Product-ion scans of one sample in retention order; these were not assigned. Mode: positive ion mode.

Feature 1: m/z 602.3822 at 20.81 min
ProductMz,RA
599.8764,0.02
602.3810,1.00

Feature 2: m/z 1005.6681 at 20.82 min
ProductMz,RA
1004.6477,0.06
1005.6688,1.00

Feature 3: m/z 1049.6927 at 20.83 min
ProductMz,RA
793.4570,0.03
1049.6946,1.00

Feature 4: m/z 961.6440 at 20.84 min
ProductMz,RA
960.6191,0.05
961.6432,1.00

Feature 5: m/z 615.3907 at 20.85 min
ProductMz,RA
199.1338,0.01
309.2805,0.01
613.4524,0.01
615.3907,1.00

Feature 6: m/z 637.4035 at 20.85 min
ProductMz,RA
199.1329,0.02
309.2786,0.02
637.4039,1.00

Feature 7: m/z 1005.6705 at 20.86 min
ProductMz,RA
1004.6475,0.09
1005.6689,1.00

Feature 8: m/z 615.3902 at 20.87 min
ProductMz,RA
199.1332,0.02
309.2791,0.02
615.3900,1.00

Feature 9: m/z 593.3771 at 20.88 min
ProductMz,RA
199.1337,0.01
309.2793,0.01
593.3765,1.00

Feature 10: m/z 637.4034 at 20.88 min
ProductMz,RA
199.1329,0.02
226.9522,0.01
309.2799,0.02
637.4039,1.00

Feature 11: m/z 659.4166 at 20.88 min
ProductMz,RA
138.0221,0.04
156.0327,0.08
199.1333,0.03
309.2784,0.02
376.2528,0.06
377.2554,0.02
394.2634,0.05
395.2674,0.01
420.2783,0.02
593.3765,0.02
628.4157,0.01
657.4199,0.01
657.4543,0.02
659.4165,1.00

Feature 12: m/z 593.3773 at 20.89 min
ProductMz,RA
109.1022,0.01
199.1335,0.02
309.2798,0.02
310.2835,0.01
593.3774,1.00

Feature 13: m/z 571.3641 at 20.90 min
ProductMz,RA
199.1328,0.01
309.2795,0.01
540.3572,0.01
571.3641,1.00

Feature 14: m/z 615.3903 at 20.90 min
ProductMz,RA
199.1330,0.01
309.2798,0.01
613.3885,0.01
615.3899,1.00

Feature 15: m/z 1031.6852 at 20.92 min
ProductMz,RA
749.4294,0.02
859.5768,0.01
1029.7035,0.03
1031.6853,1.00

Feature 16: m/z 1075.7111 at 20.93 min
ProductMz,RA
793.4557,0.03
794.4572,0.01
865.4782,0.01
903.6031,0.01
904.6054,0.01
1073.7201,0.03
1075.7112,1.00

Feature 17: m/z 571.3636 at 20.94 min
ProductMz,RA
199.1342,0.01
571.3640,1.00

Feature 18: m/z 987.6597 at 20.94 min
ProductMz,RA
705.4045,0.01
777.4283,0.01
815.5532,0.01
985.6781,0.02
987.6596,1.00

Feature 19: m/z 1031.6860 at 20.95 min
ProductMz,RA
749.4275,0.02
821.4511,0.01
859.5750,0.01
1029.7018,0.03
1031.6854,1.00

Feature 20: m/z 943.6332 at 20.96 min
ProductMz,RA
661.3826,0.01
943.6350,1.00

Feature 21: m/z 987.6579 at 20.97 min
ProductMz,RA
705.4033,0.01
985.6746,0.03
987.6588,1.00

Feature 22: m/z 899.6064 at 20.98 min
ProductMz,RA
899.6075,1.00

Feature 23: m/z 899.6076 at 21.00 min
ProductMz,RA
899.6061,1.00

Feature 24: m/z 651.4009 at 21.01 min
ProductMz,RA
615.4240,0.37
616.4260,0.10
617.4291,0.03
648.9152,0.03
649.4200,0.28
649.4573,0.21
651.4001,1.00

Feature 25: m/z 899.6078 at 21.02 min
ProductMz,RA
897.6260,0.01
899.6072,1.00

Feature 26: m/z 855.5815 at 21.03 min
ProductMz,RA
90.9767,0.01
158.9647,0.01
226.9516,0.02
651.4003,0.01
824.5524,0.01
825.0574,0.01
855.5803,1.00

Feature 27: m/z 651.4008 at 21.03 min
ProductMz,RA
615.4230,0.35
616.4275,0.12
617.4306,0.02
649.4214,0.34
649.4567,0.21
651.4008,1.00

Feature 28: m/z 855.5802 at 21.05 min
ProductMz,RA
90.9765,0.01
226.9516,0.01
824.5541,0.01
825.0541,0.01
855.5803,1.00

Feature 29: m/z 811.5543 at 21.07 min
ProductMz,RA
226.9512,0.01
811.5539,1.00

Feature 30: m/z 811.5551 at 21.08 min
ProductMz,RA
226.9520,0.01
702.4709,0.01
747.5222,0.01
811.5541,1.00

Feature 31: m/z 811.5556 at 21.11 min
ProductMz,RA
747.5225,0.08
811.5536,1.00

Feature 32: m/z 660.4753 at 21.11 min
ProductMz,RA
138.0225,0.09
156.0327,0.25
376.2523,0.12
377.2563,0.04
394.2644,0.04
420.2790,0.04
628.4115,0.04
628.9139,0.04
657.9211,0.03
658.4221,0.05
658.9255,0.05
660.4744,1.00

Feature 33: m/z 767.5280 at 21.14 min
ProductMz,RA
72.0813,0.04
90.9771,0.03
226.9518,0.05
311.2959,0.10
702.4713,0.21
703.4742,0.05
765.5032,0.04
767.5272,1.00

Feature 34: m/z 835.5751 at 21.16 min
ProductMz,RA
226.9510,0.01
362.9258,0.01
551.3036,0.01
702.4704,0.02
703.4741,0.01
833.5571,0.02
835.5746,1.00

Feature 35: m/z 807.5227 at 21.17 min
ProductMz,RA
226.9502,0.03
702.4678,0.06
805.5190,0.04
807.5214,1.00

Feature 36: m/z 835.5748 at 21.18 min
ProductMz,RA
551.3041,0.01
702.4706,0.01
833.5566,0.01
835.5754,1.00

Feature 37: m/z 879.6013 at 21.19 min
ProductMz,RA
595.3297,0.01
596.3323,0.01
877.5853,0.03
879.6008,1.00

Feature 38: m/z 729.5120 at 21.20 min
ProductMz,RA
446.2291,0.03
694.4479,0.04
694.9494,0.03
727.5937,0.04
729.5114,1.00

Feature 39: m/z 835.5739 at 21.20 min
ProductMz,RA
226.9518,0.01
551.3020,0.01
702.4703,0.01
833.5559,0.02
835.5748,1.00

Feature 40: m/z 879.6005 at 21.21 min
ProductMz,RA
595.3292,0.01
877.5840,0.01
879.6002,1.00

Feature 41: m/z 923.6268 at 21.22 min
ProductMz,RA
639.3541,0.01
921.6111,0.03
923.6273,1.00

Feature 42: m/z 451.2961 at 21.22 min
ProductMz,RA
282.2790,0.04
451.2949,1.00

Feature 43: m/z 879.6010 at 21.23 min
ProductMz,RA
595.3305,0.01
877.5842,0.01
879.6006,1.00

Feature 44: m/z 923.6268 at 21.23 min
ProductMz,RA
639.3555,0.02
921.6106,0.02
923.6271,1.00

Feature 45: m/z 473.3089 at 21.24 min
ProductMz,RA
472.3013,0.02
472.8009,0.01
473.3083,1.00
473.3445,0.02

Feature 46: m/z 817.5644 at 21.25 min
ProductMz,RA
817.5641,1.00

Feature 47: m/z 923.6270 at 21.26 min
ProductMz,RA
639.3550,0.02
640.3579,0.01
921.6132,0.02
923.6273,1.00

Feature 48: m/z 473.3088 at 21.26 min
ProductMz,RA
311.2943,0.01
473.3091,1.00

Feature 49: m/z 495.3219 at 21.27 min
ProductMz,RA
226.9516,0.01
311.2953,0.01
495.3222,1.00

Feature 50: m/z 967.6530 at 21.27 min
ProductMz,RA
683.3804,0.02
965.6384,0.04
967.6538,1.00

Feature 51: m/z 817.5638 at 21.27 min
ProductMz,RA
816.5590,0.03
817.5662,1.00

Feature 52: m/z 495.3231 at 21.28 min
ProductMz,RA
226.9517,0.01
311.2954,0.01
495.3227,1.00

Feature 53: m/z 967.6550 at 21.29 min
ProductMz,RA
683.3821,0.02
965.6395,0.05
967.6558,1.00

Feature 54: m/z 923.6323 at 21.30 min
ProductMz,RA
639.3565,0.01
921.6073,0.08
923.6282,1.00

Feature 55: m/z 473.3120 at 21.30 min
ProductMz,RA
472.3008,0.07
472.8040,0.02
473.3096,1.00
473.3467,0.06
473.8111,0.49

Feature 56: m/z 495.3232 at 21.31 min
ProductMz,RA
226.9523,0.01
311.2958,0.01
495.3224,1.00

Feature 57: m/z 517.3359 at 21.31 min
ProductMz,RA
311.2953,0.02
517.3353,1.00

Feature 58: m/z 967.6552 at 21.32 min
ProductMz,RA
683.3825,0.02
965.6367,0.05
967.6542,1.00

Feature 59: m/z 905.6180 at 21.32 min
ProductMz,RA
90.9768,0.03
226.9524,0.02
420.2149,0.02
702.4724,0.05
703.4736,0.02
905.6171,1.00

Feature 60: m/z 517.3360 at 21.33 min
ProductMz,RA
311.2963,0.02
312.2988,0.01
517.3359,1.00

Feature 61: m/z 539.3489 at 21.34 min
ProductMz,RA
265.9628,0.01
311.2965,0.01
312.3009,0.01
539.3488,1.00

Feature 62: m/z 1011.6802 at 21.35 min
ProductMz,RA
727.4095,0.02
1009.6725,0.03
1011.6827,1.00

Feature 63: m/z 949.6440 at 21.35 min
ProductMz,RA
947.6324,0.03
949.6442,1.00

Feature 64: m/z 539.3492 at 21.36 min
ProductMz,RA
265.9632,0.01
311.2956,0.02
312.2988,0.01
539.3489,1.00

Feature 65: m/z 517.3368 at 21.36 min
ProductMz,RA
311.2950,0.02
312.2974,0.01
514.9900,0.01
517.3353,1.00

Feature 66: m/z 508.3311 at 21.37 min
ProductMz,RA
311.2961,0.03
508.3311,1.00

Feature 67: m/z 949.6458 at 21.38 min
ProductMz,RA
949.6449,1.00

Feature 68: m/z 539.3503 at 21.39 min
ProductMz,RA
311.2955,0.02
312.2978,0.01
508.3314,0.01
539.3487,1.00

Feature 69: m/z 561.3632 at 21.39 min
ProductMz,RA
311.2959,0.02
312.2980,0.01
530.3419,0.01
561.3622,1.00

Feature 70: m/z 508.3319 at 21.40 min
ProductMz,RA
507.3296,0.06
508.3309,1.00

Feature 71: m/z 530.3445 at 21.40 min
ProductMz,RA
311.2957,0.03
530.3439,1.00

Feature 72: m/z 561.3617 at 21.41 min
ProductMz,RA
311.2954,0.02
530.3437,0.01
561.3624,1.00

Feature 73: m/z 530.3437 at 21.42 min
ProductMz,RA
311.2953,0.01
530.3439,1.00

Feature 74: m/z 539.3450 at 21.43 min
ProductMz,RA
90.9772,0.03
265.9631,0.01
311.2964,0.02
539.3491,1.00

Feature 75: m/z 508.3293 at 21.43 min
ProductMz,RA
467.3498,0.08
508.3311,1.00

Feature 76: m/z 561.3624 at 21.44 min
ProductMz,RA
311.2956,0.02
312.2988,0.01
530.3442,0.01
561.3615,1.00

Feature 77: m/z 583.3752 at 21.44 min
ProductMz,RA
311.2944,0.01
552.3557,0.02
583.3748,1.00

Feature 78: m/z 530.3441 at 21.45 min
ProductMz,RA
337.3134,0.01
530.3439,1.00

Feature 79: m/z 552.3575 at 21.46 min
ProductMz,RA
311.2955,0.02
552.3573,1.00

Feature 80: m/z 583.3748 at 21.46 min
ProductMz,RA
311.2965,0.03
552.3568,0.02
552.8581,0.01
583.3747,1.00

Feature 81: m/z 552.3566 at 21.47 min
ProductMz,RA
337.3099,0.02
552.3561,1.00

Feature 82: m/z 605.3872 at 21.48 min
ProductMz,RA
90.9769,0.05
158.9639,0.05
265.9620,0.05
574.3676,0.03
603.3812,0.03
603.8812,0.02
605.3869,1.00

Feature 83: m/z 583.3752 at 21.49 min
ProductMz,RA
311.2959,0.02
552.3569,0.02
552.8574,0.01
583.3741,1.00

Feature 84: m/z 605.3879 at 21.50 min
ProductMz,RA
90.9766,0.01
226.9525,0.02
265.9626,0.02
311.2960,0.02
574.3721,0.04
603.3800,0.01
605.3883,1.00

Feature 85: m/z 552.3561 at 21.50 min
ProductMz,RA
551.3566,0.09
552.3563,1.00

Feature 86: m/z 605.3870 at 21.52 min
ProductMz,RA
90.9765,0.01
129.9878,0.01
226.9512,0.01
265.9625,0.03
311.2937,0.02
574.3709,0.03
574.8724,0.02
605.3875,1.00

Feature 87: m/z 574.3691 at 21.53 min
ProductMz,RA
574.3690,1.00

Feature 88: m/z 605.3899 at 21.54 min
ProductMz,RA
90.9767,0.01
129.9881,0.01
226.9522,0.02
265.9640,0.03
311.2947,0.03
574.3703,0.03
574.8709,0.01
605.3884,1.00

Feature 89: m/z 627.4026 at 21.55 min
ProductMz,RA
596.3815,0.06
627.4020,1.00

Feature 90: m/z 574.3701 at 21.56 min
ProductMz,RA
441.2979,0.06
574.3688,1.00

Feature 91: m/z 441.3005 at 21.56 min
ProductMz,RA
315.1580,0.13
441.2986,1.00

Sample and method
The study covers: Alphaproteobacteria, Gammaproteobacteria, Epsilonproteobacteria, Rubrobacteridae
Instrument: maXis
Method: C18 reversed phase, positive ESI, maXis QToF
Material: bacterial cells
Extract: acetone extract of biomass
Title: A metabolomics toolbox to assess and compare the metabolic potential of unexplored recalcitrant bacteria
